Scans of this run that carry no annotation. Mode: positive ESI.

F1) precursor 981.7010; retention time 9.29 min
317.2065:355 579.3596:366 739.4722:552 740.4918:279 741.4922:398 763.4924:275 779.5153:511 803.5074:402 853.5770:630 854.5773:309 873.5901:325 874.5969:284 891.5986:999 892.5972:912 893.6055:826 894.6172:284 979.6814:488 981.6901:742

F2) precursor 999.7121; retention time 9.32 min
181.0468:215 265.1391:217 335.2234:195 505.2716:182 517.3453:186 545.3016:206 587.3563:220 599.3909:199 627.3863:292 645.4008:217 727.4987:204 739.4674:222 823.5346:339 824.5421:200 893.6116:287 911.6214:999 912.6251:647 999.7058:515

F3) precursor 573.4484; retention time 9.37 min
95.0843:24 279.2358:21 317.2064:966 318.2112:232 319.2219:67 326.3809:34 358.2312:23 428.3139:70 473.3558:51 573.4456:999

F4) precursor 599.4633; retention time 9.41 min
97.0675:28 121.1050:23 149.1322:22 171.1175:28 173.0993:25 235.1283:46 243.2133:26 309.2718:22 317.2073:999 318.2110:178 321.2339:30 596.6320:34 599.4636:895

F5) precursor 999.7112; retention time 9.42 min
429.2274:171 445.2570:213 571.3240:216 573.3375:220 589.3266:548 629.3685:999 630.3700:450 723.4415:168 741.4585:495 742.4576:363 743.4645:300 744.4738:202 783.5023:253 853.5775:192 871.5945:420 872.5961:282 911.6213:200 999.7062:654

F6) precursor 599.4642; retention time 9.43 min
124.1246:44 189.1339:37 195.1052:68 226.0863:43 277.2194:49 317.2074:999 318.2111:256 319.2199:47 321.2383:93 499.3725:42 561.6254:38 562.6339:46 595.6732:57 596.6316:61 597.4420:39 597.5091:64 597.6917:38 599.4641:985

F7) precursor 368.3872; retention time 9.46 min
97.1040:61 237.1053:51 282.3167:62 284.3323:112 366.3735:58 366.4093:61 368.3927:999

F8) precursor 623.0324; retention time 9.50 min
287.9485:54 291.9420:63 300.3261:83 331.9548:132 351.9604:79 373.9632:60 393.9728:211 413.9806:110 415.9698:155 455.9868:192 475.9932:183 477.9915:335 540.0059:801 541.0071:101 558.0166:268 559.0248:55 620.7053:999 623.0331:808

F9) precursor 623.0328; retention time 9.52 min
287.9448:46 289.9415:56 300.3219:90 331.9511:129 351.9589:49 393.9686:255 413.9767:94 415.9710:105 455.9857:142 457.9783:49 475.9956:170 477.9859:303 478.9844:44 540.0045:692 541.0039:102 558.0189:236 620.7057:999 623.0318:640

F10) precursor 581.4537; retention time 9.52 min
262.2467:136 268.2927:145 270.2832:98 282.3233:118 284.3292:121 295.3084:127 296.3286:195 300.2880:141 300.3237:767 301.2121:691 301.3283:180 302.2208:252 303.2323:171 324.3667:156 352.3916:149 562.6419:92 578.6260:999 579.6265:625

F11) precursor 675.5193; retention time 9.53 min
139.0388:237 165.0905:142 198.0456:159 211.0589:199 303.1576:303 323.1805:199 335.2204:195 341.3032:194 435.3045:290 477.3510:167 491.3728:180 545.4166:170 546.4226:344 547.4458:151 587.4266:999 588.4339:404 657.5122:247 675.5132:235

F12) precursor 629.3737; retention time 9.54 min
111.0443:18 116.0805:15 135.1213:14 155.1096:18 176.0442:14 193.1243:14 263.2389:15 269.2975:37 282.3342:20 293.3130:16 348.2782:16 351.2216:18 441.2404:17 491.4377:21 510.2212:15 626.6729:15 627.4304:15 629.3732:999

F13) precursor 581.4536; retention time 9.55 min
264.2675:237 265.2586:114 267.2667:125 270.2764:104 282.2809:351 282.3214:134 284.3326:167 296.3336:179 300.2887:96 300.3253:690 301.2112:390 301.2968:97 301.3334:128 324.3646:122 564.5446:180 565.5322:112 578.6235:999 579.6288:794

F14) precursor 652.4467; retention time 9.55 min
191.1770:52 328.3536:81 365.2048:62 383.1383:140 439.1987:323 440.2032:166 495.2662:999 496.2686:305 497.2670:87 551.3309:445 552.3356:172 607.3814:149 608.3908:107 648.7403:197 649.6683:71 649.7338:512 650.6745:90 650.7447:298

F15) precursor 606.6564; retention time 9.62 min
136.1072:20 267.2686:54 282.3093:32 284.3284:50 296.3279:117 300.3292:36 323.3299:98 340.3946:21 341.3991:56 352.3899:21 353.2647:24 356.3853:48 393.3159:25 395.3973:24 589.4380:21 604.4645:27 604.6513:83 606.6530:999

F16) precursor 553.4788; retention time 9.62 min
267.2682:46 268.2971:29 272.2935:23 284.3250:23 296.3327:148 297.3362:23 298.3102:20 300.3304:64 301.3237:27 310.3520:24 339.3849:27 356.3860:170 357.3901:63 385.2848:42 534.5906:23 550.6259:194 551.6282:120 553.4792:999

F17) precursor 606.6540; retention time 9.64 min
193.1968:20 267.2691:38 268.2939:22 284.3289:80 296.3310:128 298.3404:21 310.3134:44 323.1498:20 323.3256:58 324.3310:28 328.3560:57 329.3636:20 340.3895:40 352.3953:61 590.6600:22 603.4005:20 604.4850:21 606.6516:999

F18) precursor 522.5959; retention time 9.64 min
107.0871:23 156.1153:19 203.1805:21 243.1730:34 244.1726:32 267.2650:36 268.2957:32 270.3203:62 271.3212:24 283.3146:19 284.3312:39 296.3345:42 328.3483:54 329.3661:30 372.2372:21 520.5281:23 520.6077:30 522.5946:999

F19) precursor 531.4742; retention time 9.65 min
106.0658:11 109.0259:14 109.1042:12 284.2854:10 295.3201:11 330.3603:10 352.8165:10 379.8041:10 391.3121:10 485.3279:11 504.3110:11 529.3696:20 529.4576:286 531.4750:999

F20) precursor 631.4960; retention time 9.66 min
362.1859:38 418.2484:261 419.2547:95 474.3112:999 475.3152:333 476.3160:55 530.3749:645 531.3787:197 532.3807:50 586.4371:418 587.4403:163 588.4390:32

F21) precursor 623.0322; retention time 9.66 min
245.9378:73 268.3022:113 300.3284:166 331.9518:115 351.9637:70 393.9712:261 413.9702:161 415.9684:144 455.9869:224 475.9934:267 477.9889:342 478.9840:70 540.0049:999 541.0093:116 558.0126:252 620.6415:76 620.7057:770 623.0308:830

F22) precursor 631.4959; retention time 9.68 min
324.2054:34 362.1929:39 375.2502:23 418.1981:26 418.2502:231 419.2537:70 474.3116:999 475.3158:329 476.3193:86 530.3738:666 531.3802:226 532.3712:37 586.4401:325 587.4394:111 588.4424:36 631.4981:22

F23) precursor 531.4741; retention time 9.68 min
111.1133:47 284.3301:91 298.3183:45 305.1634:45 376.4015:55 377.3893:45 519.2815:45 529.4559:634 531.4763:999

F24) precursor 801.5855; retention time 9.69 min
181.0483:150 195.0986:131 240.0594:174 253.0644:106 335.2190:196 377.2323:109 461.3626:154 489.3548:245 505.3549:144 561.3775:286 629.4742:132 672.4977:192 673.4994:108 713.4957:999 714.4988:441 783.5734:301 784.5788:146 801.5886:422

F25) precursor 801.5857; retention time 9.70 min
195.0988:194 335.2245:156 436.2898:166 489.3581:395 505.3491:232 506.3522:190 533.3809:149 545.3500:166 561.3752:257 562.3802:210 617.4344:166 672.4948:264 713.4944:999 714.5044:596 715.5020:202 783.5836:247 784.5981:156 801.5912:455

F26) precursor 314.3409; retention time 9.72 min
143.1684:27 170.1905:38 184.2062:22 198.2238:26 212.2415:60 226.2507:108 227.2610:38 240.2633:20 244.2639:25 254.2856:57 268.3022:81 282.3145:999 283.2843:21 283.3206:295 314.3403:94

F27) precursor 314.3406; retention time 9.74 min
114.1291:29 128.1470:22 142.1602:26 170.1874:21 184.2050:28 198.2232:24 212.2363:37 226.2514:132 227.2539:23 240.2720:33 244.2616:36 254.2867:48 268.2961:35 282.3143:999 283.3172:213 284.3249:32

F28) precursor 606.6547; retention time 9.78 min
209.1200:30 267.2748:39 268.2728:40 293.1921:28 296.3357:25 300.3277:32 323.3348:50 324.3318:29 329.3653:28 338.3776:26 340.3831:39 352.3900:69 356.3857:41 590.6194:25 590.6719:38 604.3925:28 604.6359:41 606.6537:999

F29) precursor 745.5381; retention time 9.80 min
317.2057:44 333.2029:56 334.2038:54 335.2181:693 336.2224:101 433.3064:999 434.3077:350 435.3119:142 497.2789:68 616.4361:93 617.4397:119 657.4542:56 659.4567:40 701.4482:45 702.4294:67 727.5214:49 743.5506:39 745.5347:549

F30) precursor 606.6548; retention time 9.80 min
123.1108:23 135.0805:42 207.0961:56 209.1141:33 219.1883:24 237.1101:43 284.3224:27 285.3401:31 293.1703:27 296.3267:44 323.1957:31 323.3382:52 328.3533:60 352.3942:87 353.4053:40 604.6447:27 604.6850:32 606.6508:999

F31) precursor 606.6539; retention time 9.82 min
207.0962:40 209.1226:33 267.2673:76 282.3164:26 284.3315:39 287.3304:23 296.3281:67 323.3298:50 328.3543:50 340.3834:50 352.3907:46 356.3874:38 590.6494:40 591.6603:24 603.4395:29 604.5110:23 604.6774:33 606.6550:999

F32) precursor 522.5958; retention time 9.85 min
128.1409:23 161.0917:28 208.2095:21 214.2527:22 242.2775:33 264.2676:96 265.1273:23 267.2652:21 268.2993:63 270.3131:99 284.3223:35 296.3214:23 297.3336:27 310.3438:23 328.3611:98 481.2714:21 520.5825:54 522.5938:999

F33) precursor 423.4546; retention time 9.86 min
97.1043:389 98.1009:450 100.0801:278 109.1007:293 111.1195:239 149.1302:253 172.2135:282 256.2631:275 256.3005:549 267.2639:282 270.3101:246 284.3224:257 338.3429:261 338.3755:382 339.3816:268 340.3852:268 352.3571:999 370.3667:385

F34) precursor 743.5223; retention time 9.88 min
247.1338:77 317.2081:59 333.2064:64 335.2179:69 431.2938:126 433.3065:999 434.3085:244 447.2921:60 492.3147:49 505.3284:59 547.3868:104 627.4539:50 655.4333:177 656.4407:74 657.4389:131 677.5268:52 725.4990:67 743.5295:72

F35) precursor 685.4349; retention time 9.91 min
107.0935:46 119.0923:41 173.0918:60 193.1030:46 223.1487:42 262.2467:44 285.2259:44 317.1939:43 375.2960:45 393.3149:55 407.3191:99 417.3088:42 423.2256:41 616.5137:92 616.5568:55 629.3857:105 630.3713:84 685.4390:999

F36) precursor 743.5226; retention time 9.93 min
317.2060:139 335.2192:289 376.3130:207 377.3167:470 378.3207:132 431.2876:281 433.3076:999 434.3023:210 490.3039:369 492.3179:175 503.3138:324 505.3303:149 614.4341:408 615.4026:434 616.4467:260 617.4107:149 617.4443:204 743.5239:399

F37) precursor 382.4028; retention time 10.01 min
96.0834:19 98.1092:31 100.0782:39 116.1105:29 149.1370:33 152.1091:24 173.1316:20 255.0670:20 312.3218:23 324.3633:19 340.4030:28 341.3997:34 362.3463:27 364.3927:62 380.4230:273 382.4030:999

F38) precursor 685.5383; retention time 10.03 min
95.0516:84 137.1298:24 172.9887:22 239.2371:35 379.2818:102 407.3147:999 408.3239:223 409.3241:46 435.3407:113 436.3566:27 551.4879:51 573.4894:47 683.4210:221 683.5316:20 685.5391:332

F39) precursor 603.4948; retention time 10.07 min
109.1013:10 123.0462:7 189.1143:7 207.1015:8 231.2124:7 266.2876:6 294.2547:7 297.3010:7 301.2095:7 354.3660:7 435.3354:8 518.4733:6 541.4111:7 583.5225:7 589.3846:7 600.5363:7 601.4865:19 603.4946:999

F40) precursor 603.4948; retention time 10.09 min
112.1139:22 135.1131:23 145.0365:18 159.1152:21 175.0749:22 207.0987:46 222.0808:24 267.2664:19 284.3274:21 285.2511:23 292.2881:24 298.3002:20 323.3309:40 340.3916:38 600.9477:19 601.3956:29 601.4806:155 603.4952:999

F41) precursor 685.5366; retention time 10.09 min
95.0527:119 95.0861:30 133.0671:27 149.1329:27 159.1086:25 219.2151:34 237.2175:31 239.2361:59 319.2201:25 379.2788:100 380.2812:27 407.3148:999 408.3147:260 435.3425:54 436.3495:40 551.5077:35 574.4885:45 685.5381:487

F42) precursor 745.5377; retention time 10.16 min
317.2074:43 335.2188:159 336.2191:29 433.3065:999 434.3103:308 435.3174:59 492.3205:168 493.3204:43 505.3295:137 506.3304:69 561.3984:34 616.4465:133 617.4485:62 657.4471:184 658.4491:87 727.5280:50 728.5382:28 745.5389:87

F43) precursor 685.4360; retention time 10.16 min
407.3173:9 685.4348:999

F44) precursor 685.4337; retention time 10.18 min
685.4343:999

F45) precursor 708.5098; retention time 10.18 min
383.1373:23 439.2024:156 440.2058:44 495.2638:992 496.2673:266 497.2684:52 551.3265:999 552.3301:370 553.3329:79 607.3889:800 608.3928:327 609.3958:79 663.4528:463 664.4575:212 665.4584:54

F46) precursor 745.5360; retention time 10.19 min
367.1780:75 433.3025:999 434.3163:239 435.3154:74 449.2672:92 491.3071:122 492.3172:240 505.3289:170 506.3331:118 533.3730:77 561.3869:97 615.4300:156 616.4434:579 617.4233:325 618.4201:143 657.4495:72 685.4341:112 745.5417:136

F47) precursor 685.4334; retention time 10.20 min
685.4338:999

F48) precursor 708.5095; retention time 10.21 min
439.1996:238 440.2005:48 495.2633:999 496.2666:248 497.2712:44 551.3259:918 552.3307:388 553.3367:25 607.3137:27 607.3868:758 608.3919:322 609.3888:57 663.4512:444 664.4539:189 665.4507:32

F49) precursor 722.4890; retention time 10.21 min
439.2021:118 440.2075:25 495.2643:537 496.2670:196 551.3258:529 552.3300:186 553.3315:44 607.3878:416 608.3922:156 609.3919:28 663.4540:217 664.4580:92 665.4602:23 685.4346:999 686.4352:37

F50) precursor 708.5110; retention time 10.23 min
383.1342:28 439.2032:214 440.2074:62 495.2649:931 496.2680:251 497.2743:33 551.3276:999 552.3289:323 553.3295:72 607.3903:809 608.3921:347 609.3951:77 663.4525:479 664.4552:214 665.4609:47

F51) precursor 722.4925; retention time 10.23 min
439.2027:99 440.2059:24 495.2648:483 496.2683:154 497.2702:25 551.3270:499 552.3299:178 553.3340:34 607.3887:346 608.3910:162 609.3998:31 663.4520:170 664.4586:69 685.4356:999 686.4385:52

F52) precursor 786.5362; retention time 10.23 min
122.0941:32 123.0928:137 124.0876:999 125.0845:129 127.0852:27 439.2031:59 495.2101:26 495.2664:186 496.2558:22 496.2838:25 551.3257:180 552.3316:95 607.3901:150 608.3917:45 609.3987:25 663.4536:154 664.4617:30 665.4532:32

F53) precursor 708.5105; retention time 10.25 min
383.1386:32 439.2018:209 440.2050:62 495.2649:999 496.2686:278 497.2708:50 551.3276:981 552.3323:319 553.3345:60 607.3897:710 608.3925:315 609.3985:70 663.4524:372 664.4589:173 665.4557:45

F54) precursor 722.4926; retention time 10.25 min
439.2002:34 495.2640:208 496.2670:52 551.3280:214 552.3314:74 607.3892:143 608.3925:64 663.4537:65 664.4564:22 685.4348:999 686.4438:38

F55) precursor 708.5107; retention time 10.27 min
439.2012:194 440.2032:38 495.2641:986 496.2675:324 497.2727:58 551.3273:999 552.3301:356 553.3338:73 607.3898:819 608.3938:323 609.4002:64 663.4532:438 664.4555:179 665.4581:43

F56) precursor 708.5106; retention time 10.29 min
439.2037:206 440.2086:69 495.2651:940 496.2676:318 497.2716:65 551.3275:999 552.3312:244 553.3362:65 607.3898:618 608.3941:248 609.3925:59 663.4523:353 664.4547:150 665.4553:43

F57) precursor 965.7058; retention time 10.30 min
335.2205:216 525.3554:214 669.4659:290 685.4659:388 686.4709:217 697.4704:195 707.4740:266 708.4888:256 725.5018:476 726.4999:221 749.4988:788 750.4973:464 819.5750:457 820.5844:310 837.5839:999 838.5903:658 877.6241:442 965.7073:412

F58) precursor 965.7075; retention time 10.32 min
335.2178:258 525.3501:360 526.3591:216 669.4699:250 685.4617:610 686.4714:240 697.4631:215 707.4823:361 708.4982:394 725.4962:809 726.5036:431 749.4888:430 750.4960:458 819.5790:393 820.5811:260 837.5891:999 838.5881:582 965.7034:285

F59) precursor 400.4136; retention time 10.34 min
132.0871:37 184.2075:54 198.2171:41 255.0393:34 270.3124:32 282.2694:35 282.3169:999 283.3225:150 284.3284:127 285.3361:36 296.3275:68 300.3299:57 344.3500:463 345.3539:133 357.2080:36 368.3838:72 384.3438:32

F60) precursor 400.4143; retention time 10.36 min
121.0651:67 135.1192:51 164.0068:53 167.1038:72 198.2168:51 212.2213:95 237.1044:56 282.3122:999 283.3160:259 284.3300:400 285.3331:72 300.3233:271 301.3292:53 310.3402:54 344.3561:444 345.3597:140 398.1907:68 398.4688:111

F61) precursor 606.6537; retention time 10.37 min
97.1076:26 267.2681:97 284.3342:35 296.3275:62 323.3287:73 324.3304:34 328.3592:48 329.3636:23 340.4008:35 352.3488:28 352.3929:65 356.3933:33 368.3824:23 370.3627:27 590.6609:23 604.5875:27 604.6589:86 606.6562:999

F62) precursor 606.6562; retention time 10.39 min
267.2690:38 270.3154:19 284.2883:19 284.3298:30 296.3296:59 300.3229:39 323.3238:57 325.2093:35 328.2249:20 328.3731:22 329.3604:22 352.3989:111 354.3761:22 590.6618:22 591.6724:31 604.6358:33 604.6814:23 606.6539:999

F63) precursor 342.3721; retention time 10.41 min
109.0674:71 114.1307:60 156.1738:52 170.1888:51 184.2132:61 198.2233:134 216.2350:93 241.2693:80 254.2852:999 255.2861:91 256.3004:160 272.2946:607 273.2940:75 282.3134:145 300.3141:73 310.3500:64 340.3922:477 342.3754:224

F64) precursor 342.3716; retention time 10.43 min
142.1627:32 156.1753:65 184.2104:46 198.2227:28 212.2413:33 213.2411:31 216.1039:21 240.2640:49 254.2842:999 255.2890:198 256.2977:85 272.2931:571 273.3010:101 282.3115:80 283.3212:42 310.3451:121 340.3931:263 342.3702:146

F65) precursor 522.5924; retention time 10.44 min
123.0482:23 244.2685:28 268.3001:31 269.3039:32 270.3145:74 271.3175:25 272.2816:25 284.3281:42 297.3263:34 298.3141:25 300.3235:39 301.3341:25 328.3569:107 352.3658:35 365.2307:21 370.3575:51 520.5834:102 522.5936:999

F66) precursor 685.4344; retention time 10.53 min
118.0916:42 135.1195:30 138.1358:42 260.2488:31 337.2861:39 359.2506:29 446.2394:30 592.6541:33 615.4979:583 616.4984:322 617.4882:43 682.4510:34 683.4278:29 685.4323:999

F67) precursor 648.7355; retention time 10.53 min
141.1142:31 185.0808:33 191.1070:23 282.3062:28 287.2681:25 310.3463:23 327.3893:28 340.3875:53 341.3985:34 354.3440:26 354.3746:37 368.4195:28 390.3725:23 415.3167:29 457.3829:38 645.2587:26 646.7235:119 648.7340:999

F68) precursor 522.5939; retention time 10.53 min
109.1090:29 153.1267:26 179.0382:25 268.3019:82 270.2841:37 270.3133:57 282.3170:27 283.0839:34 284.3282:25 296.3330:74 310.3464:24 328.3647:31 331.2123:24 502.5055:25 519.2805:24 520.5431:34 520.5890:94 522.5906:999

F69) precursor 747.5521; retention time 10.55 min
337.2322:86 367.1899:134 389.2455:75 433.3060:999 434.3089:309 449.2987:66 451.3008:70 492.3199:465 493.3313:173 505.3242:267 506.3325:107 524.3089:127 533.3577:95 542.3265:70 576.4127:94 617.4160:93 618.4161:61 747.5592:344

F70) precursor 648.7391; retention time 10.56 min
137.1126:23 191.0414:35 195.1381:22 296.3334:27 304.1872:25 321.3141:21 328.3561:36 340.3958:87 424.4975:22 449.2225:27 523.5773:22 646.6376:22 646.7169:142 648.7336:999

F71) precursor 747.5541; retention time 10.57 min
185.0516:54 319.2193:56 433.3051:999 434.3114:320 435.3096:51 449.2672:67 449.3013:75 451.3184:48 492.3192:342 493.3228:115 505.3293:200 524.2990:70 547.3704:46 576.4122:50 617.4169:308 618.4233:131 729.5532:45 747.5583:277

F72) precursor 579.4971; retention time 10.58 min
177.0576:30 191.1485:17 268.2926:43 270.3084:31 282.2844:22 282.3180:55 284.3340:22 296.2913:18 296.3337:40 300.3235:190 301.3314:26 324.3629:37 338.3737:33 352.3933:29 384.4336:25 576.6441:32 577.6462:20 579.4942:999

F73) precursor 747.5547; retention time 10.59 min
207.1006:86 316.1644:29 319.2222:24 337.2290:36 433.3053:999 434.3099:327 435.3145:50 451.3231:26 492.3206:47 493.3210:32 505.3226:24 547.3755:23 617.4158:584 618.4211:224 619.4262:57 729.5428:24 745.5592:27 747.5557:220

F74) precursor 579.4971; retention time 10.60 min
239.2378:36 268.3030:63 269.2965:25 270.3135:47 282.2799:33 282.3253:26 295.2986:33 296.3283:35 300.3251:233 301.3344:41 323.3307:43 324.3610:41 325.3713:31 338.3781:27 352.3929:35 356.3965:27 576.6481:62 579.4968:999

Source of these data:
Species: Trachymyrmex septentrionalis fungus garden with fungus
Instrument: maXis
Method: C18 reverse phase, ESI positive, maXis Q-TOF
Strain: JKS1884
Material: fungus garden
Extract: dichloromethane-methanol 2:1
Data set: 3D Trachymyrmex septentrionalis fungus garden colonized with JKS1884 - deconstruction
